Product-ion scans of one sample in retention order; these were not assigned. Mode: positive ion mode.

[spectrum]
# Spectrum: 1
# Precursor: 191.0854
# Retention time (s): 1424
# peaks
[58.960, 478]
[68.982, 242]
[82.015, 256]
[84.960, 349]
[88.952, 193]
[97.992, 303]
[110.009, 482]
[111.008, 157]
[121.965, 239]
[123.964, 198]
[128.019, 516]
[135.044, 340]
[189.071, 331]
[191.085, 999]

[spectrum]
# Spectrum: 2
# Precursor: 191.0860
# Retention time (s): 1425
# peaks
[58.961, 208]
[66.019, 130]
[68.983, 201]
[84.960, 389]
[86.992, 177]
[97.990, 220]
[100.025, 142]
[110.009, 360]
[121.967, 143]
[123.964, 176]
[128.020, 393]
[135.045, 220]
[189.069, 290]
[191.086, 999]

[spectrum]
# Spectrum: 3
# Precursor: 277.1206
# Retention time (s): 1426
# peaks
[56.965, 61]
[58.960, 108]
[60.044, 109]
[85.102, 67]
[99.987, 999]
[112.990, 57]
[117.999, 121]
[170.956, 70]
[188.969, 65]
[191.021, 50]
[193.975, 124]
[213.922, 108]
[219.174, 85]
[229.995, 153]

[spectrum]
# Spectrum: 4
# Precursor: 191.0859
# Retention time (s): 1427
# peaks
[56.965, 168]
[66.019, 207]
[70.981, 133]
[84.960, 391]
[100.024, 194]
[110.009, 278]
[111.011, 147]
[121.967, 178]
[123.964, 124]
[128.020, 385]
[129.023, 138]
[135.044, 185]
[189.070, 461]
[191.085, 999]

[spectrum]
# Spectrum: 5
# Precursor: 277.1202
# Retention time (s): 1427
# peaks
[58.960, 168]
[76.971, 94]
[84.961, 82]
[99.987, 999]
[117.998, 213]
[152.949, 90]
[183.072, 94]
[188.969, 137]
[193.972, 122]
[206.979, 74]
[211.983, 191]
[213.923, 107]
[229.995, 130]
[234.965, 101]

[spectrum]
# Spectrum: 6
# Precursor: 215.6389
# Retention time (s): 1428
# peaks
[70.064, 132]
[82.014, 162]
[84.959, 999]
[97.991, 526]
[100.991, 143]
[102.020, 166]
[116.002, 302]
[131.001, 179]
[131.930, 151]
[133.928, 223]
[133.968, 171]
[135.930, 210]
[149.011, 263]
[151.938, 166]

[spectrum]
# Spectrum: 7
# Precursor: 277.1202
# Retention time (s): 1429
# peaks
[58.961, 81]
[76.971, 107]
[84.959, 189]
[99.987, 999]
[100.990, 91]
[117.999, 177]
[152.948, 80]
[170.958, 99]
[188.967, 66]
[193.974, 94]
[201.083, 79]
[206.979, 124]
[211.985, 280]
[234.961, 96]

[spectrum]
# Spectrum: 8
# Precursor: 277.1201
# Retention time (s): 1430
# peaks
[58.960, 130]
[76.972, 64]
[84.959, 76]
[99.987, 999]
[117.998, 89]
[152.947, 140]
[170.959, 59]
[188.968, 61]
[195.912, 56]
[211.986, 128]
[213.922, 181]
[229.994, 60]
[234.962, 94]
[275.151, 63]

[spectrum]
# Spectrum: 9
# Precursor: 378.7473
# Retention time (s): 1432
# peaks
[95.085, 169]
[182.006, 177]
[188.917, 200]
[192.958, 238]
[210.968, 395]
[232.962, 150]
[295.198, 250]
[312.911, 137]
[313.206, 999]
[323.224, 147]
[327.220, 131]
[331.119, 172]
[331.216, 288]
[340.225, 152]

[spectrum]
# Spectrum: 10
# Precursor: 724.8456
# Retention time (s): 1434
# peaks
[59.049, 485]
[71.085, 140]
[73.029, 163]
[87.044, 199]
[89.060, 520]
[97.066, 266]
[101.098, 125]
[103.076, 999]
[115.075, 446]
[117.092, 265]
[133.086, 222]
[147.101, 217]
[161.117, 163]
[219.160, 194]

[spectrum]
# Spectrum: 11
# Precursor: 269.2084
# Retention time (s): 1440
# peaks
[71.086, 457]
[84.960, 576]
[85.101, 357]
[97.992, 185]
[199.046, 419]
[204.128, 259]
[213.063, 288]
[227.077, 562]
[231.072, 417]
[241.094, 273]
[245.088, 611]
[255.109, 330]
[259.104, 999]
[267.234, 275]

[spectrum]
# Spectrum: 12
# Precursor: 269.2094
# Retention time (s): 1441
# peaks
[71.085, 350]
[84.959, 188]
[85.101, 213]
[199.044, 190]
[204.129, 328]
[213.062, 276]
[217.057, 239]
[227.077, 394]
[231.074, 370]
[241.094, 313]
[245.089, 610]
[255.109, 193]
[259.104, 999]
[263.097, 247]

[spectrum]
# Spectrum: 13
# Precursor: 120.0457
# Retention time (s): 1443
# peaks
[56.964, 37]
[60.045, 25]
[65.039, 907]
[66.042, 74]
[72.081, 253]
[78.923, 21]
[78.985, 44]
[92.049, 999]
[93.053, 79]
[96.996, 20]
[97.992, 45]
[99.948, 22]
[110.060, 48]
[120.045, 114]

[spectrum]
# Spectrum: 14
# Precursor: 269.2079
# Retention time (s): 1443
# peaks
[71.085, 468]
[84.960, 422]
[85.101, 206]
[185.030, 277]
[195.123, 189]
[199.046, 218]
[204.129, 313]
[227.078, 238]
[231.072, 510]
[241.093, 661]
[245.090, 677]
[255.110, 380]
[259.105, 999]
[267.233, 214]

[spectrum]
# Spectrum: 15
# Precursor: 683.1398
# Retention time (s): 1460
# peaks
[59.049, 560]
[69.069, 216]
[73.029, 362]
[81.031, 572]
[87.044, 365]
[89.060, 999]
[99.081, 216]
[101.059, 245]
[103.075, 785]
[115.075, 502]
[117.091, 821]
[147.102, 217]
[205.144, 210]
[219.158, 226]

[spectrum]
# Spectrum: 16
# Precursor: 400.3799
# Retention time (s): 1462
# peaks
[67.054, 76]
[192.959, 159]
[210.967, 146]
[279.216, 91]
[297.228, 141]
[311.295, 999]
[312.298, 206]
[313.203, 130]
[333.252, 127]
[339.222, 134]
[357.148, 151]
[358.155, 68]
[371.224, 64]
[389.241, 108]

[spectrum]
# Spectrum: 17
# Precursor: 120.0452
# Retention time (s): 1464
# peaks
[56.964, 58]
[65.038, 793]
[66.042, 78]
[72.081, 174]
[76.928, 21]
[78.984, 59]
[79.054, 32]
[92.050, 999]
[93.052, 59]
[97.991, 40]
[118.064, 22]
[120.044, 134]

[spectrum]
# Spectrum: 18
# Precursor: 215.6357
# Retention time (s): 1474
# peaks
[56.965, 175]
[58.960, 121]
[71.086, 128]
[74.931, 238]
[84.010, 506]
[84.960, 999]
[95.086, 142]
[97.992, 296]
[112.991, 233]
[131.002, 357]
[131.931, 126]
[133.931, 138]
[133.972, 138]
[134.013, 130]

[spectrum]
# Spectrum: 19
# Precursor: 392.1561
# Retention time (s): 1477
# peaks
[71.085, 341]
[85.102, 344]
[149.026, 219]
[235.023, 214]
[238.033, 218]
[295.194, 161]
[313.209, 223]
[351.129, 309]
[362.284, 175]
[387.151, 999]
[388.154, 162]
[389.241, 171]
[390.239, 189]
[390.255, 159]

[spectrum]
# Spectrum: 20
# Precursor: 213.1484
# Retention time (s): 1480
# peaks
[56.965, 37]
[70.064, 36]
[82.014, 61]
[84.959, 238]
[88.952, 50]
[97.992, 130]
[116.002, 38]
[131.930, 47]
[133.930, 37]
[169.077, 82]
[192.069, 34]
[193.076, 541]
[194.080, 135]
[211.087, 999]

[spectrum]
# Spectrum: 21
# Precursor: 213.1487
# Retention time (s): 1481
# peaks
[69.070, 74]
[74.931, 42]
[84.960, 249]
[88.952, 47]
[97.992, 96]
[111.117, 46]
[114.092, 41]
[131.931, 45]
[169.076, 150]
[192.067, 53]
[193.077, 359]
[194.079, 112]
[211.087, 999]
[211.144, 44]

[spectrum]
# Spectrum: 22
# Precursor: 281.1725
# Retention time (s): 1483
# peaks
[67.054, 108]
[69.071, 85]
[71.086, 184]
[80.948, 98]
[83.085, 98]
[84.960, 334]
[198.941, 191]
[201.047, 140]
[211.136, 96]
[218.983, 89]
[222.078, 94]
[232.964, 99]
[274.118, 94]
[281.173, 999]

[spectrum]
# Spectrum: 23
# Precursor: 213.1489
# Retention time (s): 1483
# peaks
[69.070, 173]
[70.065, 41]
[72.080, 36]
[74.931, 40]
[84.960, 280]
[88.954, 64]
[97.990, 105]
[111.117, 80]
[131.930, 49]
[169.076, 180]
[185.071, 56]
[193.076, 401]
[194.079, 115]
[211.087, 999]

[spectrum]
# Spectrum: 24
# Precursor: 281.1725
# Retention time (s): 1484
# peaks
[67.053, 206]
[71.085, 132]
[84.960, 145]
[97.100, 102]
[186.057, 79]
[198.941, 144]
[210.919, 105]
[212.897, 139]
[216.951, 173]
[218.987, 90]
[220.060, 77]
[234.961, 117]
[279.091, 113]
[281.173, 999]

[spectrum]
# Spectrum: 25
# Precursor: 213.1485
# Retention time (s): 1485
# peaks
[56.965, 84]
[69.070, 169]
[70.065, 58]
[84.960, 304]
[86.097, 51]
[88.952, 47]
[97.991, 110]
[98.059, 40]
[111.117, 98]
[115.076, 41]
[169.077, 117]
[193.076, 480]
[194.080, 144]
[211.088, 999]

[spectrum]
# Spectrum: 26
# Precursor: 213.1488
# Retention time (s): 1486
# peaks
[69.070, 76]
[84.960, 322]
[86.096, 49]
[88.953, 37]
[97.992, 65]
[100.023, 37]
[111.117, 55]
[133.929, 43]
[169.076, 110]
[192.068, 36]
[193.076, 518]
[194.078, 114]
[211.087, 999]
[211.145, 47]

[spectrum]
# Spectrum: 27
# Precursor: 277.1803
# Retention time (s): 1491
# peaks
[58.961, 106]
[71.085, 137]
[99.987, 999]
[117.997, 183]
[138.041, 99]
[152.949, 215]
[170.961, 138]
[188.968, 148]
[194.976, 113]
[201.046, 102]
[211.985, 243]
[219.176, 139]
[235.168, 211]
[258.149, 102]

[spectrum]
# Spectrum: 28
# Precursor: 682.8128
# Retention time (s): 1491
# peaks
[59.049, 384]
[73.029, 260]
[81.031, 392]
[87.044, 393]
[89.060, 999]
[97.065, 268]
[99.081, 415]
[101.059, 333]
[103.075, 729]
[115.075, 682]
[117.091, 951]
[147.102, 307]
[219.160, 461]
[219.176, 249]

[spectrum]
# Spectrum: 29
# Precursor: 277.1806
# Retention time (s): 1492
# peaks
[58.961, 143]
[76.971, 81]
[84.960, 127]
[99.987, 999]
[117.997, 91]
[120.030, 99]
[138.042, 78]
[206.979, 72]
[211.983, 184]
[213.063, 69]
[219.138, 88]
[219.173, 129]
[235.169, 226]
[258.150, 78]

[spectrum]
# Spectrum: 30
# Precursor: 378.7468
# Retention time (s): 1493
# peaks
[136.931, 369]
[192.957, 419]
[210.968, 227]
[219.176, 276]
[226.045, 177]
[227.041, 184]
[228.976, 281]
[300.065, 174]
[313.206, 999]
[321.210, 200]
[331.215, 285]
[339.225, 181]
[341.234, 158]
[377.191, 152]

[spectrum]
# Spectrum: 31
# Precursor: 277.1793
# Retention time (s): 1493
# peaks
[58.961, 193]
[76.971, 118]
[84.960, 310]
[99.987, 999]
[102.020, 151]
[117.997, 151]
[120.030, 136]
[139.989, 127]
[193.974, 129]
[211.985, 186]
[219.173, 200]
[234.959, 136]
[235.170, 257]
[236.174, 227]

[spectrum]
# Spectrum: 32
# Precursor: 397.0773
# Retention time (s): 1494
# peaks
[71.086, 373]
[80.950, 265]
[81.070, 345]
[192.957, 434]
[210.967, 338]
[221.086, 246]
[238.035, 252]
[285.176, 268]
[313.207, 262]
[339.222, 294]
[350.070, 310]
[357.147, 999]
[394.350, 450]
[395.349, 354]

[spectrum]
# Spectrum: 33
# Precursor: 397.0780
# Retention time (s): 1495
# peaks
[71.086, 466]
[192.957, 999]
[210.970, 407]
[254.028, 651]
[297.228, 310]
[311.294, 466]
[313.204, 411]
[321.215, 292]
[333.249, 581]
[334.250, 369]
[339.219, 303]
[357.147, 856]
[394.342, 404]
[395.351, 338]

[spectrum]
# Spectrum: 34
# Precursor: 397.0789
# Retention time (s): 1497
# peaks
[71.085, 388]
[192.956, 834]
[210.967, 500]
[228.982, 369]
[254.028, 461]
[265.021, 402]
[285.172, 412]
[313.207, 592]
[331.220, 577]
[333.249, 878]
[339.219, 359]
[357.146, 999]
[393.173, 839]
[397.075, 553]

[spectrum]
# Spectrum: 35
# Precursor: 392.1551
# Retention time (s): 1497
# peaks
[71.086, 196]
[81.070, 297]
[85.102, 322]
[149.023, 353]
[150.029, 133]
[182.008, 196]
[214.997, 135]
[238.031, 149]
[301.150, 157]
[369.142, 224]
[387.150, 999]
[388.157, 178]
[389.149, 149]
[389.240, 213]

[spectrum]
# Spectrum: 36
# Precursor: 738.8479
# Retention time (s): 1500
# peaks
[59.049, 558]
[81.031, 284]
[87.081, 265]
[89.060, 939]
[97.064, 322]
[99.080, 469]
[101.059, 638]
[103.075, 999]
[115.075, 458]
[117.091, 792]
[133.086, 370]
[161.117, 396]
[175.134, 294]
[599.501, 265]

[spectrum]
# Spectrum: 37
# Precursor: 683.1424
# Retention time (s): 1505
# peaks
[59.049, 871]
[73.029, 531]
[81.071, 220]
[87.044, 325]
[89.060, 999]
[99.081, 214]
[101.060, 471]
[103.076, 773]
[113.060, 213]
[115.076, 268]
[117.091, 975]
[133.086, 263]
[219.158, 254]
[433.278, 220]

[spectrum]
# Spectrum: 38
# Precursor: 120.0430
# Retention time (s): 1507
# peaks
[56.965, 30]
[65.038, 841]
[66.042, 30]
[72.081, 174]
[78.984, 43]
[82.013, 30]
[84.961, 34]
[92.049, 999]
[93.053, 89]
[97.991, 23]
[110.061, 24]
[120.045, 131]

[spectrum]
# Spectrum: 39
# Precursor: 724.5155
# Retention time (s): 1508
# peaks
[59.049, 585]
[69.070, 142]
[73.028, 456]
[87.044, 309]
[89.060, 999]
[97.065, 287]
[99.081, 297]
[101.060, 591]
[103.076, 847]
[115.075, 545]
[117.091, 680]
[133.086, 158]
[147.103, 221]
[161.117, 227]

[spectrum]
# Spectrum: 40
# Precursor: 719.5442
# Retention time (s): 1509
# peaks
[59.049, 32]
[83.086, 31]
[101.060, 29]
[103.076, 65]
[115.075, 29]
[117.091, 44]
[239.238, 92]
[265.253, 93]
[308.296, 57]
[313.276, 39]
[339.290, 32]
[577.520, 999]
[578.523, 450]
[579.526, 116]

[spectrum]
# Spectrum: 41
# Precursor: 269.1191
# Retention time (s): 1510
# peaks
[71.086, 702]
[85.101, 386]
[195.124, 374]
[199.046, 436]
[204.131, 373]
[213.063, 300]
[217.057, 344]
[227.078, 285]
[231.073, 491]
[241.094, 750]
[245.088, 999]
[255.111, 300]
[259.105, 893]
[267.232, 424]

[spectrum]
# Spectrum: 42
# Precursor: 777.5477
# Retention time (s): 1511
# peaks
[59.049, 62]
[73.028, 31]
[89.060, 70]
[101.060, 44]
[103.075, 77]
[115.075, 51]
[116.071, 92]
[117.091, 58]
[239.237, 100]
[325.273, 36]
[366.302, 32]
[563.504, 999]
[564.507, 438]
[565.509, 105]

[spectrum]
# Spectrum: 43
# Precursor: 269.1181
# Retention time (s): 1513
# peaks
[71.086, 646]
[84.960, 185]
[85.100, 207]
[199.046, 227]
[204.130, 384]
[213.061, 212]
[217.057, 345]
[227.078, 180]
[231.073, 570]
[241.093, 395]
[245.090, 608]
[255.110, 704]
[259.103, 999]
[267.232, 340]

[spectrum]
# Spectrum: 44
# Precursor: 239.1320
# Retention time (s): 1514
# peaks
[71.086, 999]
[83.085, 356]
[84.960, 690]
[85.101, 797]
[113.986, 226]
[114.982, 211]
[177.045, 309]
[183.067, 288]
[197.086, 373]
[211.104, 207]
[215.096, 422]
[228.091, 209]
[229.111, 528]
[230.116, 273]

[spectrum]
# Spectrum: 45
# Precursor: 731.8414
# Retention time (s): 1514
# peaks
[59.049, 559]
[87.045, 510]
[89.060, 821]
[99.080, 429]
[101.060, 383]
[101.097, 304]
[103.075, 999]
[115.076, 413]
[117.091, 798]
[147.103, 283]
[161.116, 239]
[173.116, 286]
[219.159, 261]
[563.508, 275]

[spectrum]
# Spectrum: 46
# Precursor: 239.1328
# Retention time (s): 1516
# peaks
[67.054, 260]
[71.085, 643]
[83.086, 298]
[84.960, 231]
[85.101, 999]
[104.985, 246]
[113.988, 300]
[169.930, 189]
[197.084, 233]
[201.080, 352]
[211.099, 210]
[229.110, 362]
[233.105, 331]
[237.114, 229]

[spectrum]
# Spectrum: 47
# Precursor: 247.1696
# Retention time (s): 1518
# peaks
[71.085, 626]
[85.102, 536]
[100.937, 295]
[185.030, 498]
[199.046, 457]
[200.105, 291]
[203.041, 511]
[217.058, 492]
[219.175, 547]
[227.078, 802]
[231.073, 850]
[235.069, 264]
[241.095, 624]
[245.089, 999]

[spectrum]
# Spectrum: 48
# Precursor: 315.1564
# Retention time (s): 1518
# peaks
[58.960, 188]
[95.084, 250]
[99.985, 227]
[186.054, 999]
[214.087, 325]
[215.091, 212]
[219.173, 331]
[230.931, 197]
[232.927, 245]
[257.143, 197]
[285.175, 200]
[312.361, 206]
[313.204, 427]
[313.366, 271]

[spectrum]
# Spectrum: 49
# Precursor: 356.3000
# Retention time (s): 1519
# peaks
[62.989, 397]
[71.086, 411]
[77.006, 407]
[78.984, 809]
[85.101, 513]
[96.996, 270]
[115.057, 261]
[116.057, 247]
[119.052, 756]
[131.052, 245]
[133.068, 999]
[220.934, 312]
[257.143, 296]
[313.207, 415]

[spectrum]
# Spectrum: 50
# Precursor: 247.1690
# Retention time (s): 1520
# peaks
[57.070, 202]
[71.085, 797]
[84.961, 292]
[85.101, 203]
[100.937, 230]
[199.047, 326]
[200.047, 251]
[200.107, 223]
[217.057, 369]
[219.175, 999]
[227.078, 390]
[231.072, 539]
[241.094, 353]
[245.088, 973]

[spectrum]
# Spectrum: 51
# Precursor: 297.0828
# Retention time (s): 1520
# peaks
[71.085, 241]
[84.959, 186]
[85.101, 295]
[95.086, 138]
[194.911, 121]
[214.918, 208]
[250.939, 132]
[267.003, 227]
[275.155, 131]
[281.052, 172]
[283.031, 281]
[285.029, 144]
[295.228, 141]
[295.262, 999]

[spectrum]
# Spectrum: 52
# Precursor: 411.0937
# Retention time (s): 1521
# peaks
[71.085, 157]
[85.101, 107]
[95.085, 98]
[210.969, 122]
[219.177, 139]
[240.031, 92]
[246.987, 93]
[251.996, 79]
[270.004, 111]
[293.177, 87]
[341.238, 107]
[353.220, 87]
[393.169, 90]
[411.095, 999]

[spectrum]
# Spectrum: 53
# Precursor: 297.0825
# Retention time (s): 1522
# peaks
[71.086, 235]
[73.047, 289]
[85.102, 224]
[225.043, 251]
[257.249, 210]
[265.022, 267]
[266.999, 313]
[281.053, 801]
[282.055, 459]
[283.033, 999]
[283.052, 216]
[284.035, 443]
[295.196, 210]
[295.261, 269]

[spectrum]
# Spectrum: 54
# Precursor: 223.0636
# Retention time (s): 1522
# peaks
[73.047, 383]
[78.924, 130]
[84.959, 814]
[97.968, 123]
[97.991, 265]
[101.951, 686]
[127.975, 158]
[143.998, 207]
[179.062, 270]
[191.001, 400]
[207.032, 999]
[207.056, 835]
[209.013, 483]
[209.029, 162]

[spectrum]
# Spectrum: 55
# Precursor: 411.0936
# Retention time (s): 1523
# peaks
[81.071, 64]
[85.101, 53]
[95.085, 48]
[192.956, 44]
[247.997, 46]
[251.997, 52]
[270.007, 49]
[295.197, 50]
[313.206, 57]
[341.238, 146]
[346.241, 50]
[371.229, 78]
[389.239, 43]
[411.095, 999]

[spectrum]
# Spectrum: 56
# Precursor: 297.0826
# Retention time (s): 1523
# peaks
[71.085, 66]
[73.047, 196]
[84.960, 77]
[232.928, 111]
[248.989, 93]
[265.021, 271]
[266.999, 372]
[268.003, 72]
[281.051, 333]
[283.030, 999]
[284.031, 157]
[295.194, 92]
[295.227, 96]
[295.265, 313]

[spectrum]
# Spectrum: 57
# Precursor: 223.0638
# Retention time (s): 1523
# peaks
[73.047, 305]
[75.026, 170]
[84.960, 410]
[97.992, 154]
[101.950, 454]
[117.979, 81]
[143.997, 106]
[179.061, 160]
[191.001, 524]
[207.032, 999]
[207.056, 202]
[208.034, 126]
[209.013, 308]
[210.011, 129]

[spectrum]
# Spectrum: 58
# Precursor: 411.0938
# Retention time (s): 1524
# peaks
[71.087, 33]
[109.101, 32]
[201.022, 28]
[210.968, 43]
[219.175, 31]
[225.060, 74]
[226.043, 32]
[228.980, 36]
[270.006, 34]
[313.208, 71]
[335.246, 30]
[341.235, 68]
[389.242, 43]
[411.094, 999]

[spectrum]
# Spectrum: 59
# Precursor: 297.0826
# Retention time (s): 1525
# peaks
[71.086, 72]
[73.047, 133]
[225.043, 137]
[248.989, 163]
[265.019, 271]
[266.021, 78]
[266.999, 311]
[281.052, 529]
[282.049, 147]
[283.031, 999]
[283.050, 127]
[284.029, 192]
[285.033, 89]
[295.264, 219]

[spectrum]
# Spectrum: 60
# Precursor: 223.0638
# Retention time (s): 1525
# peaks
[69.070, 73]
[73.047, 227]
[75.026, 123]
[84.960, 260]
[97.992, 102]
[101.950, 311]
[191.002, 337]
[192.998, 81]
[207.033, 999]
[207.056, 323]
[208.034, 210]
[209.011, 487]
[210.012, 103]
[211.008, 98]

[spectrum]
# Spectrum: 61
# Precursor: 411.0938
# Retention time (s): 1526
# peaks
[71.085, 65]
[81.069, 29]
[85.101, 65]
[225.063, 38]
[238.035, 41]
[270.005, 34]
[301.141, 44]
[323.227, 38]
[341.236, 62]
[371.228, 33]
[389.241, 44]
[390.244, 35]
[407.250, 30]
[411.094, 999]

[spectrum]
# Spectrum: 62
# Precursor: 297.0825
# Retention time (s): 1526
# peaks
[73.047, 243]
[84.960, 65]
[207.034, 84]
[225.043, 227]
[248.988, 143]
[265.020, 340]
[266.016, 76]
[267.000, 365]
[281.053, 346]
[282.053, 117]
[283.031, 999]
[284.029, 153]
[285.028, 166]
[295.264, 393]

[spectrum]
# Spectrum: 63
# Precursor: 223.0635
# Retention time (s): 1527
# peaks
[73.047, 332]
[84.960, 399]
[101.950, 598]
[159.944, 104]
[179.060, 310]
[191.003, 311]
[192.004, 97]
[192.996, 97]
[207.033, 999]
[207.057, 143]
[208.033, 222]
[209.012, 816]
[209.036, 133]
[210.012, 181]

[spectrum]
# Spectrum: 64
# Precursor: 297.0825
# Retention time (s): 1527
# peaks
[71.086, 104]
[73.047, 80]
[97.102, 71]
[222.943, 69]
[225.044, 98]
[248.990, 155]
[265.022, 211]
[267.000, 325]
[268.003, 91]
[281.051, 514]
[283.031, 999]
[284.033, 211]
[285.027, 140]
[295.264, 472]

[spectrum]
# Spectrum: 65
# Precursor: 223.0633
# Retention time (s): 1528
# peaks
[56.964, 160]
[73.047, 379]
[84.960, 748]
[101.949, 553]
[116.972, 157]
[117.980, 326]
[119.958, 174]
[179.061, 169]
[191.001, 464]
[192.005, 198]
[207.032, 999]
[207.056, 414]
[208.034, 209]
[209.010, 635]

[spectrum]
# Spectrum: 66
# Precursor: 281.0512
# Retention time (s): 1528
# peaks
[84.959, 403]
[122.026, 149]
[135.118, 167]
[149.024, 999]
[154.086, 177]
[186.054, 161]
[195.086, 159]
[234.962, 184]
[243.137, 512]
[259.102, 147]
[265.019, 204]
[267.000, 518]
[279.090, 151]
[281.049, 407]

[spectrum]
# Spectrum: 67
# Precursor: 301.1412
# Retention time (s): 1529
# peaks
[71.086, 95]
[81.070, 96]
[84.960, 130]
[130.999, 107]
[149.012, 114]
[214.920, 102]
[219.089, 95]
[267.002, 175]
[281.052, 158]
[283.032, 299]
[283.049, 104]
[285.031, 175]
[298.351, 108]
[299.062, 999]

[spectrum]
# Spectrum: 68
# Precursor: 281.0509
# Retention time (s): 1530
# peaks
[57.069, 47]
[81.071, 43]
[83.087, 40]
[84.960, 56]
[149.023, 999]
[150.026, 37]
[186.055, 40]
[198.938, 44]
[222.074, 41]
[243.137, 349]
[265.019, 49]
[266.999, 96]
[267.998, 54]
[281.053, 83]

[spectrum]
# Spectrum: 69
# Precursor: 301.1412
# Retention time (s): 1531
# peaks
[77.006, 179]
[85.100, 169]
[234.961, 187]
[245.079, 199]
[253.075, 199]
[265.018, 193]
[281.051, 263]
[282.051, 202]
[283.029, 190]
[283.046, 157]
[284.031, 283]
[299.062, 999]
[299.351, 155]
[301.142, 266]

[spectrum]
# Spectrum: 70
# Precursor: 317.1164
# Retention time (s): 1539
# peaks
[95.049, 149]
[95.085, 153]
[109.101, 192]
[146.060, 203]
[175.064, 300]
[186.056, 999]
[187.058, 175]
[189.073, 170]
[214.086, 371]
[228.103, 188]
[274.916, 183]
[297.129, 153]
[315.214, 222]
[315.234, 203]

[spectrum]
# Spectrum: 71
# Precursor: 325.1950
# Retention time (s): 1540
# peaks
[69.070, 527]
[71.085, 570]
[81.070, 907]
[83.086, 686]
[85.102, 447]
[186.227, 478]
[235.066, 564]
[241.003, 576]
[253.076, 999]
[267.044, 441]
[271.089, 539]
[295.212, 809]
[297.065, 460]
[314.224, 454]

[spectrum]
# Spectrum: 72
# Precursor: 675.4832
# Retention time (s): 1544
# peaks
[57.033, 174]
[59.049, 813]
[73.028, 308]
[87.044, 309]
[87.080, 231]
[89.060, 830]
[99.080, 265]
[101.060, 371]
[103.076, 999]
[115.076, 519]
[117.091, 785]
[161.118, 198]
[219.159, 251]
[535.474, 161]

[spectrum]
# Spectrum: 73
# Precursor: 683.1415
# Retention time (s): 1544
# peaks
[59.049, 454]
[81.031, 390]
[87.044, 378]
[89.060, 647]
[99.080, 328]
[101.060, 314]
[103.075, 949]
[115.075, 503]
[117.091, 999]
[147.101, 328]
[161.117, 382]
[205.143, 427]
[219.159, 520]
[233.176, 377]

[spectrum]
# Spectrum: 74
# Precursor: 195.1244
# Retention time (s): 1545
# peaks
[58.960, 703]
[74.931, 999]
[83.016, 250]
[84.959, 566]
[97.992, 475]
[99.987, 399]
[102.020, 460]
[107.049, 222]
[115.957, 466]
[116.000, 283]
[118.035, 228]
[124.113, 332]
[135.044, 570]
[136.046, 305]

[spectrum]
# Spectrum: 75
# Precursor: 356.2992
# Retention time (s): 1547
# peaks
[62.989, 404]
[69.070, 421]
[71.086, 531]
[77.006, 757]
[78.985, 406]
[85.101, 757]
[90.977, 323]
[97.047, 336]
[97.100, 351]
[101.042, 999]
[115.059, 400]
[119.053, 780]
[133.069, 363]
[149.063, 678]

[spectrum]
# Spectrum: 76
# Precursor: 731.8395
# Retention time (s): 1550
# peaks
[59.049, 491]
[73.028, 303]
[81.032, 298]
[87.044, 346]
[87.081, 210]
[89.060, 857]
[99.081, 261]
[101.060, 512]
[103.075, 999]
[115.076, 519]
[117.091, 556]
[219.161, 319]
[491.319, 209]
[563.506, 215]

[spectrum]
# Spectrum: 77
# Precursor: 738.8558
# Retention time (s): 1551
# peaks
[59.049, 512]
[87.044, 342]
[87.080, 295]
[89.060, 627]
[101.060, 499]
[103.075, 809]
[115.075, 481]
[117.091, 999]
[133.086, 229]
[147.101, 384]
[161.118, 261]
[164.009, 283]
[577.518, 338]
[599.501, 424]

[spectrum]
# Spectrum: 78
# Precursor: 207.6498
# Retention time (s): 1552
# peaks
[70.066, 52]
[81.070, 47]
[84.960, 999]
[102.970, 27]
[114.092, 34]
[118.948, 63]
[125.986, 98]
[128.021, 68]
[169.077, 173]
[185.071, 48]
[190.033, 83]
[192.069, 28]
[193.077, 462]
[203.046, 29]

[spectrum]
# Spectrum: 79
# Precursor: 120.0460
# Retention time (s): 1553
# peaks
[60.045, 28]
[65.038, 618]
[66.041, 67]
[72.081, 189]
[73.084, 22]
[78.986, 47]
[79.054, 30]
[88.023, 35]
[92.049, 999]
[93.053, 44]
[94.040, 22]
[96.995, 22]
[120.045, 113]

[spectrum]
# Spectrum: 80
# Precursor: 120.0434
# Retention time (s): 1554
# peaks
[65.038, 917]
[66.042, 32]
[72.081, 194]
[73.083, 34]
[78.985, 92]
[80.049, 22]
[81.069, 22]
[88.023, 25]
[92.050, 999]
[93.053, 67]
[94.066, 21]
[102.021, 21]
[110.060, 31]
[120.045, 195]

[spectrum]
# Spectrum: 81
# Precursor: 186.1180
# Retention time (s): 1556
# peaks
[56.964, 67]
[82.013, 52]
[84.960, 999]
[97.992, 72]
[101.949, 116]
[102.970, 54]
[116.972, 207]
[117.979, 114]
[118.948, 79]
[119.959, 80]
[119.975, 98]
[126.967, 60]
[129.972, 54]
[134.942, 55]

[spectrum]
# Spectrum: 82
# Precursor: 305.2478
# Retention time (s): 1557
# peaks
[77.005, 81]
[81.033, 42]
[84.960, 63]
[137.060, 436]
[138.062, 62]
[158.978, 41]
[178.890, 49]
[220.905, 50]
[221.154, 999]
[222.158, 215]
[241.885, 44]
[243.088, 42]
[263.204, 173]
[286.183, 116]

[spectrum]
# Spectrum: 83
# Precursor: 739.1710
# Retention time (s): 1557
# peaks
[59.049, 432]
[89.060, 597]
[99.080, 531]
[101.060, 414]
[103.076, 801]
[115.075, 680]
[117.091, 999]
[133.086, 252]
[147.102, 286]
[161.118, 292]
[175.133, 387]
[219.158, 375]
[233.176, 307]
[697.475, 275]

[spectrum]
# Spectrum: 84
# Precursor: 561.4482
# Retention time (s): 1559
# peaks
[59.049, 314]
[73.028, 499]
[81.070, 278]
[87.045, 308]
[89.059, 278]
[101.060, 288]
[103.075, 707]
[254.027, 272]
[313.204, 276]
[433.280, 280]
[449.199, 999]
[450.200, 392]
[475.213, 254]
[561.450, 649]

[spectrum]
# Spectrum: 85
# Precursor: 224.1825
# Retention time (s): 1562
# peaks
[59.031, 770]
[71.085, 190]
[73.047, 999]
[84.959, 858]
[85.101, 196]
[97.992, 211]
[101.950, 776]
[115.956, 171]
[119.089, 171]
[132.958, 189]
[143.997, 250]
[179.062, 243]
[207.055, 996]
[213.062, 234]

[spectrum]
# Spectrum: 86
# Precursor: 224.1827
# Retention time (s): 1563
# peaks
[57.070, 202]
[59.031, 871]
[71.085, 287]
[73.047, 999]
[84.960, 709]
[99.062, 225]
[101.079, 178]
[101.950, 316]
[117.980, 167]
[119.087, 196]
[127.977, 205]
[179.063, 211]
[185.029, 180]
[207.055, 285]

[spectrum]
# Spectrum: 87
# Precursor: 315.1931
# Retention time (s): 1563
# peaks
[79.054, 449]
[81.070, 391]
[95.085, 402]
[120.043, 597]
[170.098, 396]
[186.054, 956]
[189.076, 423]
[214.089, 999]
[225.043, 513]
[248.002, 370]
[256.167, 412]
[271.097, 370]
[312.197, 428]
[312.362, 518]

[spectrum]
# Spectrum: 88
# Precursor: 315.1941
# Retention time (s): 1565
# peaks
[69.071, 158]
[84.960, 204]
[175.064, 173]
[186.055, 999]
[187.058, 222]
[188.070, 252]
[210.081, 166]
[214.087, 393]
[228.104, 222]
[230.878, 176]
[272.942, 173]
[303.182, 214]
[312.362, 184]
[313.366, 204]

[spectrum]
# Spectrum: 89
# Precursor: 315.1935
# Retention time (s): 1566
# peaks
[95.086, 352]
[99.986, 237]
[120.045, 203]
[186.054, 999]
[187.057, 162]
[188.070, 169]
[211.985, 142]
[214.086, 418]
[214.917, 208]
[234.958, 213]
[295.216, 188]
[303.187, 191]
[313.361, 205]
[315.192, 162]

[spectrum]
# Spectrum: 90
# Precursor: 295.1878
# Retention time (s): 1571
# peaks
[69.070, 267]
[83.085, 304]
[85.102, 457]
[90.977, 330]
[95.050, 280]
[95.085, 555]
[97.992, 285]
[117.998, 999]
[136.007, 481]
[186.923, 433]
[210.073, 196]
[214.918, 269]
[247.968, 227]
[253.217, 235]

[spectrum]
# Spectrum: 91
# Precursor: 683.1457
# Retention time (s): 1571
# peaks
[59.049, 522]
[73.028, 281]
[81.031, 497]
[87.044, 362]
[89.060, 596]
[99.080, 456]
[101.060, 399]
[103.075, 910]
[115.075, 387]
[117.091, 999]
[147.102, 258]
[161.118, 292]
[205.143, 283]
[219.160, 361]

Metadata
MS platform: maXis
This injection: run type: blank
Study: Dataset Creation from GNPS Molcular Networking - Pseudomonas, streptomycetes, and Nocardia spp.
